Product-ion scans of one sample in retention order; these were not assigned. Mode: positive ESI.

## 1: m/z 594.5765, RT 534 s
strong (>30%): 264.2691 576.5771 577.5707 236.2378
medium (5-30%): 265.2724 591.0638 284.8156 591.3808 147.0641 185.8905

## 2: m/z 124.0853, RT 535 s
strong (>30%): 124.0868
weak (<5%): 83.0603

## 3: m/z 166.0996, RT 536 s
strong (>30%): 166.0977 124.0866
medium (5-30%): 125.0867
weak (<5%): 81.0366 83.0589

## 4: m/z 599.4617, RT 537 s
strong (>30%): 599.4697
medium (5-30%): 190.9019 226.9555 596.6094 175.1324 244.1728 90.9773 317.2166 583.3992 311.1987

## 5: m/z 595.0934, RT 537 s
strong (>30%): 236.2375 264.2668 576.5712 117.0884 577.5735
medium (5-30%): 265.2715 258.8878 237.2423 284.8127 317.2055

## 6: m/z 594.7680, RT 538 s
strong (>30%): 576.5695 236.2363 264.2669
medium (5-30%): 117.0924 577.5854 310.3120 108.0858 265.2723 252.2766 186.1241

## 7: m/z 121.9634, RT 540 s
strong (>30%): 120.0584 82.0645

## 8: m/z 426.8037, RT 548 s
strong (>30%): 90.9770 165.0886
medium (5-30%): 277.9877 425.2099 226.9524 163.1178 87.9766 138.1234 205.1136 203.1460

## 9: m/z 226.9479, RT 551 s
strong (>30%): 90.9763 158.9630
medium (5-30%): 167.0847 92.9726 139.9891 163.9664 142.9906 161.9603
weak (<5%): 117.9787

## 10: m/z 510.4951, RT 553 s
strong (>30%): 492.4770 236.2389 264.2711 493.4789
medium (5-30%): 237.2401 255.2618 254.2498 265.2701 252.2688 474.4708

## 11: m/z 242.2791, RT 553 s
strong (>30%): 135.0358 186.8759

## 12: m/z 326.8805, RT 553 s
strong (>30%): 90.9764 158.9646
medium (5-30%): 190.9042 262.8885 233.9110 243.8843 261.9038 279.9025 266.0676 190.9595

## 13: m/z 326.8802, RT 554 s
strong (>30%): 90.9764 158.9651
medium (5-30%): 190.9032 261.8889 238.8802 188.0253 159.0680 251.9119 93.0666 143.0704

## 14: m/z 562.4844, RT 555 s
strong (>30%): 562.4888 282.2769 559.5124 158.9635 310.3103 559.3707 560.5203
medium (5-30%): 226.9509 559.4121 391.2090

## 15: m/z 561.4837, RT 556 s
strong (>30%): 561.4846 559.5045 559.3793 558.4833
medium (5-30%): 226.9512 90.9750 310.3139 333.2804 558.5383 158.9624

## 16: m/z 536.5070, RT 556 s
strong (>30%): 262.2530 263.2576 519.5007 518.4932
medium (5-30%): 264.2689 311.3011 280.2655 282.2805 500.4774 90.9758

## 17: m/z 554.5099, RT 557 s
strong (>30%): 551.6296 552.6346
medium (5-30%): 554.5120 216.9210 536.5032 537.4760 538.5115 284.3013 311.2936 428.1804

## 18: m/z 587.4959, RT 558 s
strong (>30%): 587.5020
medium (5-30%): 585.4894 80.9470 352.8057 564.7189 184.8847 294.9328 216.9242 284.8171 498.9029

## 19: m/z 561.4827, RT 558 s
strong (>30%): 561.4865
medium (5-30%): 559.3804 559.5220 226.9496 326.8725 158.9614
weak (<5%): 90.9765 263.2631 282.2794 265.2755

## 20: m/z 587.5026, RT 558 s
strong (>30%): 587.5042
medium (5-30%): 585.4994 584.4877 80.9451 226.9513 333.2914 420.8042 294.9395 584.4262 585.4109

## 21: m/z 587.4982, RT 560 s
strong (>30%): 587.5012 584.5056
medium (5-30%): 585.4916 352.7987 90.9761 80.9473 226.9548 305.2529 216.9256 295.8987

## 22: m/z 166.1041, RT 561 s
strong (>30%): 124.0870
medium (5-30%): 125.0808 124.0637 148.0844

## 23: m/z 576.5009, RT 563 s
strong (>30%): 576.4943
medium (5-30%): 509.2547 573.3499 312.3192 574.4016 206.8831 298.3500 255.9938
weak (<5%): 132.9885 297.3330

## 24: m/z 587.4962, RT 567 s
strong (>30%): 587.5015 584.3988
medium (5-30%): 584.0599 570.5334 584.7419 265.2672 247.2433 226.9502 264.2654 264.2418

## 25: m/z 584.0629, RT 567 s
strong (>30%): 584.0673 582.3726
medium (5-30%): 265.2441 283.2645 266.2618 235.1625 284.2636 149.1335 581.4583 311.1520

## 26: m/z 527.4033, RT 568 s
strong (>30%): 527.4072 327.2271 190.8986
medium (5-30%): 226.9494 245.1494 250.2527 506.4964 268.2619 507.5098 525.3907

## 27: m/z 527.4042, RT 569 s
strong (>30%): 527.4028 327.2310
medium (5-30%): 245.1417 226.9509 329.2293 525.3533 158.9621 191.8995 90.9748 81.0709

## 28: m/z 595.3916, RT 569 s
strong (>30%): 527.4051 245.1494 327.2276
medium (5-30%): 311.2930 595.3935 528.3852 226.9535 90.9762 293.1508 529.4064

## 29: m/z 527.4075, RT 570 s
strong (>30%): 527.4088 327.2302 245.1441
medium (5-30%): 226.9523 524.2415 190.8987 126.0251 525.3000 525.1817 301.1235

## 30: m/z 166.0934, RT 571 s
strong (>30%): 124.0864
medium (5-30%): 148.0851 125.0676 125.0840

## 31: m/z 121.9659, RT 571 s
strong (>30%): 121.9660
weak (<5%): 106.0709

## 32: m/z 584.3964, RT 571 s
strong (>30%): 584.3987 582.3680
medium (5-30%): 582.8696 263.2350 195.9702 251.2594 331.2617 309.2751 283.2616 580.9782

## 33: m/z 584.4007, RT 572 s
strong (>30%): 584.3948 582.3848 235.1624 582.8702 331.2566
medium (5-30%): 522.9446 309.2836 263.9658 310.2735 327.2467

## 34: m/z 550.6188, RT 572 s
strong (>30%): 298.3513
medium (5-30%): 216.9281 547.3782 296.3380 148.0072 200.1228 412.8519 244.0029 158.9693 325.2174

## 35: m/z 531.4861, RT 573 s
strong (>30%): 531.4841 226.9494
medium (5-30%): 158.9650 90.9764 161.1315 394.8621 296.9533 362.9289 107.0884 326.8860

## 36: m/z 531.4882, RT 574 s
strong (>30%): 531.4883 226.9509
medium (5-30%): 158.9648 184.8964 90.9781
weak (<5%): 228.0323 419.1116 206.9016 329.9662 365.0131

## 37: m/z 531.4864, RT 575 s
strong (>30%): 531.4878
medium (5-30%): 226.9498
weak (<5%): 158.9659 90.9765 320.9785 228.9629 529.3153 488.7364 528.2492 362.9285

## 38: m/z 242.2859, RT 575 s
strong (>30%): 115.9622 140.0908 175.0349 85.1043 184.0477 130.0005 220.0178

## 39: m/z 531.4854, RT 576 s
strong (>30%): 531.4874
medium (5-30%): 226.9514 90.9781 158.9642
weak (<5%): 362.9256 192.9473 227.9533 195.9733 306.2830 246.9142

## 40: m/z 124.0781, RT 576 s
strong (>30%): 83.0596 84.0649 82.0652

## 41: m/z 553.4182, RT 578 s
strong (>30%): 550.6282 551.6310
medium (5-30%): 553.4200 298.3474

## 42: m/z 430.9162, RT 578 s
strong (>30%): 226.9501 429.2859
medium (5-30%): 158.9646 428.3045 90.9805 429.3666 333.3398 231.1004 369.3792 363.9351

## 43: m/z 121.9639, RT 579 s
strong (>30%): 121.9653
weak (<5%): 103.9569 90.9326 109.0560

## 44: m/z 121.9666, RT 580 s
strong (>30%): 121.9649
medium (5-30%): 103.9540 92.0532

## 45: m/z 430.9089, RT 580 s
strong (>30%): 226.9524 90.9756
medium (5-30%): 158.9630 428.3134 429.2928 429.2430 216.9196 122.8641 295.9174 362.9259

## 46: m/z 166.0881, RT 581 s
strong (>30%): 124.0857
medium (5-30%): 149.0707 125.0656 84.0468 121.9727 85.0327 123.0925 164.1602 122.0911 125.9445

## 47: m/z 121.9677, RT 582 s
strong (>30%): 121.9667
medium (5-30%): 79.0527 83.0590

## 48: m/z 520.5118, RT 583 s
strong (>30%): 264.2695
medium (5-30%): 520.5113 265.2717 502.4895 252.2707 517.3375 216.9215 282.2770 256.2614 518.4241

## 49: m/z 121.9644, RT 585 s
strong (>30%): 121.9656
medium (5-30%): 82.0647

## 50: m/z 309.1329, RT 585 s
strong (>30%): 309.1318
medium (5-30%): 251.0478 267.0913 307.1190 207.0999 270.1425 190.9029 106.9509 140.8948 306.7297

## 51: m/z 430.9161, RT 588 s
strong (>30%): 226.9513 90.9759
medium (5-30%): 429.2958 158.9619 162.0177 294.9347 428.2502 216.9240 158.9378 255.9782

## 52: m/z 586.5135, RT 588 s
strong (>30%): 586.5189
medium (5-30%): 584.5555 305.2420 584.4724 583.4813 158.9644 583.4501 81.0698 304.2714 496.8873

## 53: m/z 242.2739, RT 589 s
strong (>30%): 90.9774 107.9660 139.8171 174.0352 130.9688 175.9381 85.0997 209.1235
medium (5-30%): 184.8907 213.9761

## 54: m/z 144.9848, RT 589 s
strong (>30%): 121.9660
medium (5-30%): 144.9826 131.9619

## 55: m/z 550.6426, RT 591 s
strong (>30%): 298.3513 226.9571
medium (5-30%): 101.0786 296.3277 420.3287 90.9751 300.3494 279.0103 216.9269 299.3522

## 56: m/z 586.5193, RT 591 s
strong (>30%): 586.5229 583.3697 216.9227
medium (5-30%): 173.0772 305.2485 90.9720 235.1687 584.5545 450.3337 495.8706

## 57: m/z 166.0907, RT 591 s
strong (>30%): 124.0852
medium (5-30%): 148.0812 83.0652 125.0812 103.0747 124.0535 121.0609 84.0278 108.0618 126.0752

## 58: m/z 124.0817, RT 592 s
strong (>30%): 83.0594

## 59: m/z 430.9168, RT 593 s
strong (>30%): 226.9515
medium (5-30%): 429.2928 90.9759 429.3732 158.9622 230.9850 429.3304 426.4040 170.0353 316.1111

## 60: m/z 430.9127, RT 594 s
strong (>30%): 226.9512
medium (5-30%): 90.9762 158.9649 429.2820 429.3189 429.2428 227.9560 230.0043 362.9294 237.1036

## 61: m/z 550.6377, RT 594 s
strong (>30%): 550.6311
weak (<5%): 298.3513 299.3504 547.4784 549.0579 547.8232 514.2320 547.4058 500.7613 534.5312

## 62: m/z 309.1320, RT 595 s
strong (>30%): 309.1308
medium (5-30%): 181.0871 111.0399 175.0328 151.0393 222.9506 240.9637 248.1323 287.9992 307.1275

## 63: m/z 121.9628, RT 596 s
strong (>30%): 121.9659
medium (5-30%): 116.9740

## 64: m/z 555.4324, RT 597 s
strong (>30%): 555.4326 327.2284 552.6397
medium (5-30%): 553.3503 273.1801 352.8983 158.9675 553.6180 420.8822 553.8629

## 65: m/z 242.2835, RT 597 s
strong (>30%): 242.2855
medium (5-30%): 107.9679 90.9755
weak (<5%): 86.1038 153.1284 175.0214 99.1132 133.9700 195.9719 213.9676

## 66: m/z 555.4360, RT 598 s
strong (>30%): 555.4359
medium (5-30%): 552.6328 273.1798 553.3396 553.8411 327.2205 534.5227 551.6290 226.9475 218.9165

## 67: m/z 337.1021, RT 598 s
strong (>30%): 337.1051
medium (5-30%): 335.2219
weak (<5%): 335.1404 335.1829 168.0546 170.0378 103.0758 149.0842 255.0950 268.9948

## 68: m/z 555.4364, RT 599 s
strong (>30%): 555.4366 327.2266
medium (5-30%): 273.1828 328.2272 552.6351 553.3470
weak (<5%): 274.1909 278.2852 299.3506 553.2681

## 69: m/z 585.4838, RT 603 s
strong (>30%): 585.4844
medium (5-30%): 582.4584 582.3625
weak (<5%): 582.8743 583.3724 582.3201 332.9816 263.9628 303.2290 382.9798

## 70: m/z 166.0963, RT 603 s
strong (>30%): 124.0871 166.0970
medium (5-30%): 125.0783 148.0958
weak (<5%): 111.0849 107.0663

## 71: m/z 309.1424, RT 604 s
strong (>30%): 90.9757 307.1629 195.1760 83.0101 184.8906 107.9657 175.0359 172.9807 231.0415 250.1077

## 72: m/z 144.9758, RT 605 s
strong (>30%): 121.9654
medium (5-30%): 131.9613
weak (<5%): 123.9633

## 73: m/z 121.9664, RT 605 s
strong (>30%): 121.9657
medium (5-30%): 122.0966 122.0745 122.4184

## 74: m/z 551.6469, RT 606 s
strong (>30%): 298.3463
medium (5-30%): 216.9220 296.3293 299.3521 526.4283 247.0618 507.3032 209.1235 535.5221 345.2205

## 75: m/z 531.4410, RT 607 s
strong (>30%): 226.9514 531.4413
medium (5-30%): 158.9631 90.9748 475.3403 417.3240 436.9379
weak (<5%): 213.1077 294.0483 194.9755

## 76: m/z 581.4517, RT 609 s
strong (>30%): 581.4493
medium (5-30%): 325.2107 301.2116 373.0297 399.9295 302.2232 579.6652
weak (<5%): 305.2463 325.1778 182.1712

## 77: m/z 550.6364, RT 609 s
strong (>30%): 298.3496
medium (5-30%): 299.3544 296.3354 158.9658 548.4836 278.9412 547.3529 548.8502 243.9416 339.1805

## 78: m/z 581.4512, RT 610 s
strong (>30%): 581.4524 325.2118
medium (5-30%): 301.2103 578.6602 326.2078 399.9340
weak (<5%): 579.6580 579.3144 219.8754 245.1149

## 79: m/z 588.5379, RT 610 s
strong (>30%): 585.4830 586.4890
medium (5-30%): 588.5463 308.2967 307.2604 306.2800 585.5382 324.2924 325.2983
weak (<5%): 167.0385

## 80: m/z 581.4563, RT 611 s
strong (>30%): 581.4510
medium (5-30%): 325.2153 578.6674 579.6582 226.9523 301.2194
weak (<5%): 297.1305 578.4757 400.9391 537.1562

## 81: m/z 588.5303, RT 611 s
strong (>30%): 585.4810 586.4869
medium (5-30%): 324.2852 216.9234 306.2758 158.9615 305.2446 307.2495 585.3208 262.1813

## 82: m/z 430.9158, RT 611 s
strong (>30%): 226.9541
medium (5-30%): 158.9659 90.9753 429.2949 429.2318 227.9549 258.0075 311.2952 151.1546 250.8194

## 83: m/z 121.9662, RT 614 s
strong (>30%): 121.9645
medium (5-30%): 122.0911 122.0703 121.0751

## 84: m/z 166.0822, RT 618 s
strong (>30%): 124.0863
medium (5-30%): 125.0696 125.0941 148.0855 79.0566 123.0949 125.0518 149.0868
weak (<5%): 107.0573

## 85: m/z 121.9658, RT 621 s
strong (>30%): 121.9666
medium (5-30%): 82.0642

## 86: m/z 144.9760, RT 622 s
strong (>30%): 121.9665
medium (5-30%): 131.9598
weak (<5%): 123.9653

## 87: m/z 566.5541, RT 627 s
strong (>30%): 548.5373 264.2684 549.5444 226.9516 362.9233
medium (5-30%): 236.2392 282.2784 430.9221 550.5460 284.2890

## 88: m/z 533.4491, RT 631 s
strong (>30%): 226.9517 158.9655
medium (5-30%): 531.3196 282.2805 531.3995 195.9724 530.8467 263.9538 90.9754 331.9548

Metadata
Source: Homo sapiens
Acquired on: impact
Sample: time: day 12; clinical group: healthy; extract: ethanol-water (9:1); method: C18 reverse phase, ESI positive, Maxis Impact HD; material: feces
Study: Malawi Legume Study
